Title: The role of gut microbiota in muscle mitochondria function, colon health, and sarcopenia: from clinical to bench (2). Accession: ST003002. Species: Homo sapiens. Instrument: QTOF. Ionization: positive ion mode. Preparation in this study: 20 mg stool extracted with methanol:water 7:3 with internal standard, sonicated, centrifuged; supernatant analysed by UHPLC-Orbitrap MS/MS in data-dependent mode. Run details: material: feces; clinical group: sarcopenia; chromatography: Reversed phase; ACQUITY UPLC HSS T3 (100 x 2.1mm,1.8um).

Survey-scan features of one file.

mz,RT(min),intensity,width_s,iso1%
192.123,0.84,5.6e2,2,-
149.107,0.84,4.9e2,2,-
189.124,0.84,4.1e2,2,-
186.087,0.85,9.6e2,2,-
187.180,0.85,8.1e2,2,-
224.128,0.85,7.1e2,3,-
241.155,0.85,7.1e2,3,-
229.154,0.85,6.3e2,2,-
152.071,0.85,5.8e2,2,-
423.147,0.85,4.3e2,2,-
80.050,0.85,4.0e2,3,-
167.118,0.85,3.5e2,2,-
198.089,0.87,1.3e3,2,-
277.068,0.87,6.3e2,2,-
351.105,0.87,4.9e2,3,-
112.112,0.88,1.2e3,3,-
258.095,0.88,4.1e2,3,-
129.514,0.89,1.3e3,7,-
401.001,0.89,1.3e3,2,-
122.500,0.89,9.7e2,6,-
240.987,0.89,8.8e2,2,-
74.479,0.89,8.2e2,6,-
333.017,0.89,7.7e2,11,-
81.991,0.89,7.4e2,8,-
278.953,0.89,7.3e2,2,-
385.029,0.89,7.3e2,2,-
416.978,0.89,6.7e2,2,-
117.022,0.89,5.9e2,5,-
119.118,0.89,5.5e2,2,-
402.999,0.89,5.0e2,2,-
322.989,0.89,4.7e2,2,-
225.009,0.89,4.3e2,2,-
320.999,0.89,4.2e2,2,-
73.975,0.89,3.8e2,5,-
112.087,0.90,1.2e3,3,-
74.983,0.90,1.1e3,6,-
334.978,0.90,1.0e3,3,-
83.493,0.90,9.5e2,6,-
95.061,0.90,7.7e2,2,-
274.967,0.90,7.2e2,4,-
180.981,0.90,7.1e2,11,-
122.002,0.90,6.4e2,6,-
412.992,0.90,6.4e2,2,-
200.150,0.90,6.3e2,2,-
256.964,0.90,4.9e2,3,-
102.970,0.90,4.8e2,5,-
262.979,0.90,4.5e2,3,-
75.982,0.90,3.2e2,3,-
158.165,0.90,3.1e2,2,-
171.149,0.91,1.1e3,4,-
214.981,0.91,4.5e2,5,-
137.046,0.93,9.2e2,6,-
242.000,0.93,9.0e2,6,-
196.957,0.93,3.8e2,5,-
301.140,0.93,3.4e2,3,-
276.978,0.93,3.1e2,4,-
152.071,0.94,9.7e2,3,-
78.035,0.94,8.1e2,3,-
243.134,0.94,7.6e2,3,-
351.976,0.94,7.3e2,6,-
194.962,0.94,7.0e2,12,-
98.497,0.94,5.9e2,11,-
138.000,0.94,5.8e2,11,-
114.067,0.94,3.7e2,4,-
118.123,0.95,8.9e2,3,-
169.097,0.95,8.3e2,3,-
179.964,0.95,6.5e2,9,-
51.477,0.95,6.0e2,13,-
134.118,0.95,5.4e2,2,-
93.057,0.95,3.8e2,2,-
335.991,0.95,3.7e2,3,-
143.118,0.95,3.4e2,2,-
272.975,0.95,2.8e2,6,-
183.112,0.96,1.3e3,2,-
144.102,0.96,1.0e3,3,-
123.055,0.96,9.5e2,2,-
114.091,0.96,8.2e2,2,-
240.122,0.96,7.3e2,2,-
187.108,0.96,7.2e2,3,-
216.207,0.96,6.9e2,2,-
176.128,0.96,4.9e2,2,-
292.957,0.96,4.3e2,11,-
78.014,0.96,3.2e2,10,-
329.988,0.97,1.0e3,8,-
98.993,0.97,9.1e2,13,-
157.097,0.97,8.9e2,2,-
165.102,0.97,8.1e2,2,-
135.091,0.97,7.4e2,3,-
116.107,0.97,5.0e2,4,-
150.059,0.97,3.1e2,4,-
61.011,0.97,1.1e3,12,-
130.123,0.97,6.6e2,2,-
201.160,0.97,6.3e2,3,-
153.103,0.97,5.8e2,9,-
195.160,0.97,4.4e2,4,-
137.503,0.97,3.5e2,7,-
55.054,0.98,9.8e2,4,-
62.019,0.98,4.3e2,8,-
130.050,0.98,4.0e2,4,-
230.959,0.98,3.6e2,6,-
